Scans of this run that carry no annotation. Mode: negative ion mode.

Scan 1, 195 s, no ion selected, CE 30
59.0156 368
70.9502 79
78.9593 315
92.9286 204
96.9686 999
99.9288 79
102.9215 79
103.0056 105
110.9011 158
118.9161 82
138.9748 131
141.0110 178
156.9878 105
162.8461 79
166.0164 79
172.8352 79
216.9920 131
259.0020 81

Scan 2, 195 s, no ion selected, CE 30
59.0162 428
70.9489 114
72.9462 114
78.9592 314
86.9983 86
92.9286 298
96.9698 999
108.9163 120
110.8986 171
112.9824 86
118.9070 86
138.9850 86
142.9713 86
156.9898 86
162.8375 114
192.0538 114
216.9986 200
259.0152 257

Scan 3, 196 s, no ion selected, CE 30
59.0141 295
70.9410 91
72.9386 91
78.9602 182
80.9758 114
94.9271 136
96.9703 999
99.9219 136
108.9062 136
110.8972 114
116.9269 91
118.9219 204
141.0192 111
156.9854 91
166.0117 114
193.0345 136
195.0539 91
217.0103 204

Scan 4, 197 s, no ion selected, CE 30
59.0142 444
70.9464 111
72.9444 111
78.9594 694
80.9789 111
92.9258 139
96.9679 999
103.0001 111
108.9028 361
110.9011 111
112.9825 139
116.9285 111
118.9166 194
156.9845 166
160.8324 111
192.0508 139
217.0040 250
236.0707 166

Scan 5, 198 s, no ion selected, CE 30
59.0164 486
70.9489 135
72.9465 108
78.9570 999
80.9697 108
92.9304 135
94.9238 243
96.9661 776
102.9665 135
103.0064 162
108.9029 297
110.9011 108
116.9342 108
118.9240 135
156.9821 185
171.0090 270
178.0480 135
259.0201 189

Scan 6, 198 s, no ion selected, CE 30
59.0184 81
70.9464 44
72.9455 66
78.9594 999
92.9218 44
96.9679 367
103.0005 33
108.9002 77
110.9009 33
118.9262 44
141.0164 66
170.8452 44
171.0046 307
192.0487 77
193.0423 55
216.9983 55
259.0227 55
445.0353 88

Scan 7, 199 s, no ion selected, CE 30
59.0142 16
72.9371 22
75.0094 18
78.9595 999
92.9275 14
94.9303 14
96.9705 116
99.9230 25
103.0017 14
108.8997 25
171.0051 479
172.0060 14
172.9939 15
192.0555 21
193.0305 18
259.0262 26
272.9566 18
445.0390 36

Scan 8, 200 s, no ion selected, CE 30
59.0135 20
78.9587 999
96.9689 105
118.9161 11
152.9946 15
171.0044 565
172.0080 27
244.9383 11
343.0163 52
364.9955 17
380.9732 30
445.0421 20
552.9694 17

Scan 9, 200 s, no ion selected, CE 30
78.9590 999
96.9695 116
171.0041 617
172.0107 16
343.0140 77
364.9886 18
380.9706 40
445.0527 28
552.9735 13
590.9023 13

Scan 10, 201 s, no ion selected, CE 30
59.0181 12
78.9589 999
96.9678 100
171.0038 719
172.0074 23
173.0056 12
272.9547 12
343.0200 83
365.0018 18
380.9786 42
445.0532 26
552.9884 13

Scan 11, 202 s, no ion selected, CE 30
59.0137 13
70.9454 15
78.9589 999
80.9662 12
96.9690 123
103.0034 12
171.0049 652
172.0098 19
173.0013 12
259.0327 12
272.9563 12
343.0161 80
365.0088 12
380.9728 44
445.0320 12
552.9889 15
574.9863 12
590.9346 13

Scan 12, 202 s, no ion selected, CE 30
59.0170 23
70.9473 10
78.9588 999
80.9667 12
96.9705 91
102.9960 16
108.9016 12
171.0044 629
172.0101 23
228.9613 12
272.9572 19
288.9278 12
343.0171 42
365.0016 21
380.9739 42
445.0567 21

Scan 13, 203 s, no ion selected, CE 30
59.0132 42
70.9466 19
72.9440 23
78.9592 999
96.9699 132
102.9993 12
152.9955 12
170.8905 21
171.0054 514
172.0090 22
193.0374 19
228.9719 14
288.9303 12
445.0392 19

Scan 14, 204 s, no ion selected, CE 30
59.0137 29
70.9479 35
72.9417 21
78.9587 999
92.9363 23
94.9234 18
96.9685 131
103.0067 28
108.9013 25
110.8978 22
112.8958 14
118.9221 14
170.8269 18
171.0063 431
172.0081 18
173.0018 18
193.0279 21
244.9336 25

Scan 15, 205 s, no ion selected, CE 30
59.0177 58
70.9444 41
78.9585 999
92.9274 24
94.9212 35
96.9655 99
101.0222 29
103.0030 46
108.8997 75
110.8940 38
112.8907 23
166.0108 23
171.0027 493
173.0119 35
192.0474 29
193.0366 46
236.0806 23
259.0241 29

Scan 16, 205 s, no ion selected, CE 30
59.0146 84
72.9464 49
78.9587 999
92.9295 98
94.9285 28
96.9668 124
103.0047 73
108.9003 103
110.8979 83
112.8958 28
118.9159 42
166.0166 35
171.0056 385
172.0060 28
192.0496 42
193.0435 56
244.9364 49
259.0309 42

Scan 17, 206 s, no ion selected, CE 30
59.0138 125
72.9436 47
78.9592 999
92.9256 47
96.9686 117
103.0053 70
108.9029 125
110.9007 101
141.0163 31
146.8743 31
166.0003 31
171.0100 210
192.0532 109
193.0355 86
217.0125 53
236.0742 86
250.9874 31
259.0228 86

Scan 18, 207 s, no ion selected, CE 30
59.0131 39
70.9504 39
72.9425 69
78.9592 999
92.9236 78
96.9718 196
103.0086 98
108.9063 167
110.9019 152
116.9699 49
134.8920 49
147.0326 59
171.0025 350
192.0470 264
193.0363 118
236.0794 69
259.0210 157
398.1227 59

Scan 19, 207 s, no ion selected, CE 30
59.0116 101
70.9472 79
72.9429 67
78.9606 999
92.9300 79
96.9658 146
103.0040 188
108.8995 135
110.9007 180
122.0404 90
147.0357 135
171.0074 370
191.0466 79
192.0500 587
193.0417 180
236.0785 157
259.0180 157
398.1365 112

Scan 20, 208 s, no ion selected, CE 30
59.0159 246
70.9505 172
71.0131 77
72.9427 134
78.9583 999
92.9315 123
96.9712 123
102.9993 154
108.9042 184
110.9021 215
147.0334 246
166.0154 77
171.0023 369
192.0537 692
193.0347 186
236.0777 446
259.0208 108
398.1326 92

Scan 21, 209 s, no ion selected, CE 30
59.0167 204
70.9468 245
72.9473 143
78.9580 999
92.9238 102
94.9246 82
96.9668 130
101.0287 82
103.0015 428
108.9020 347
110.8987 265
152.9957 156
171.0056 408
192.0546 612
193.0354 446
236.0827 184
245.0387 184
259.0321 102

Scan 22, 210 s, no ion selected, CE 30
59.0133 360
70.9426 114
72.9437 160
78.9591 999
89.0217 80
96.9706 280
103.0035 899
108.8957 140
110.9048 142
116.9382 133
124.9906 80
147.0214 80
152.9972 120
171.0064 180
192.0552 440
193.0340 380
236.0701 120
259.0291 126

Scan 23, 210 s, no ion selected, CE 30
59.0147 220
71.0118 102
72.9428 85
78.9587 525
92.9284 85
94.9207 82
96.9678 203
103.0034 999
108.9019 135
141.0155 85
156.9863 102
162.8362 68
171.0003 169
192.0480 305
193.0343 511
194.0579 68
216.9947 73
245.0432 85

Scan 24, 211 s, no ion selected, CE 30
59.0134 326
71.0113 61
72.9444 102
78.9587 571
92.9218 82
96.9702 152
103.0025 999
108.9062 114
110.8971 82
160.8416 97
171.0003 64
172.8306 72
192.0586 260
193.0350 852
216.9994 163
245.0507 102
266.9595 82
368.1328 91

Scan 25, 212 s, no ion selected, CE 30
59.0162 485
70.9468 99
72.9456 129
78.9593 864
85.0273 99
94.9253 123
96.9730 173
103.0014 999
108.9025 148
141.0211 198
147.0237 99
156.9744 123
162.8386 141
166.0108 148
171.0106 165
192.0522 395
193.0386 691
217.0003 173

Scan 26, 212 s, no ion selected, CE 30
59.0147 440
71.0146 172
78.9605 746
89.0263 792
92.9274 138
94.9242 138
96.9737 138
103.0029 999
114.0265 138
115.0161 448
141.0194 203
147.0338 276
156.9907 158
160.8517 242
162.8447 138
192.0488 448
193.0335 252
217.0070 310

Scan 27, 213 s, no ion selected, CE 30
59.0149 255
78.9595 339
89.0246 999
96.9696 119
103.0029 170
114.0207 175
115.0204 594
125.8716 119
127.8725 85
135.0369 221
141.0163 153
160.8400 85
162.8385 102
187.0405 198
192.0491 271
193.0389 187
217.0157 155
236.0816 153

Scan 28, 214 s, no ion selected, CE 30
59.0129 130
78.9578 209
89.0250 999
96.9718 77
102.9963 54
108.9048 64
114.0240 85
115.0213 351
125.8680 62
135.0307 108
152.9962 62
160.8377 68
162.8396 101
186.0452 62
187.0461 172
192.0516 85
236.0771 51
267.0746 108

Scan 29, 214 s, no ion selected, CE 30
59.0129 90
78.9595 131
89.0243 999
90.0234 66
110.9070 49
114.0263 124
115.0196 332
125.8702 48
135.0226 157
147.0295 48
152.9933 55
160.8425 99
162.8393 83
187.0436 159
192.0549 114
217.0056 62
236.0701 47
267.0762 159

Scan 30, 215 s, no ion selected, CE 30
59.0115 67
78.9596 113
89.0249 999
90.0313 35
108.9059 50
114.0238 63
115.0178 358
125.8761 63
135.0325 264
146.9849 38
156.9914 38
160.8423 69
162.8364 82
187.0420 153
192.0489 63
217.0159 50
267.0749 183
300.0399 48

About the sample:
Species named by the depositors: Drosophila melanogaster
MS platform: Waters Xevo QTofMS
Sample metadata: straine: w1118; organism: Drosophila melanogaster; sex: male
Dataset: Metabolomic analysis of lipt2 mutants in drosophila melanogaster
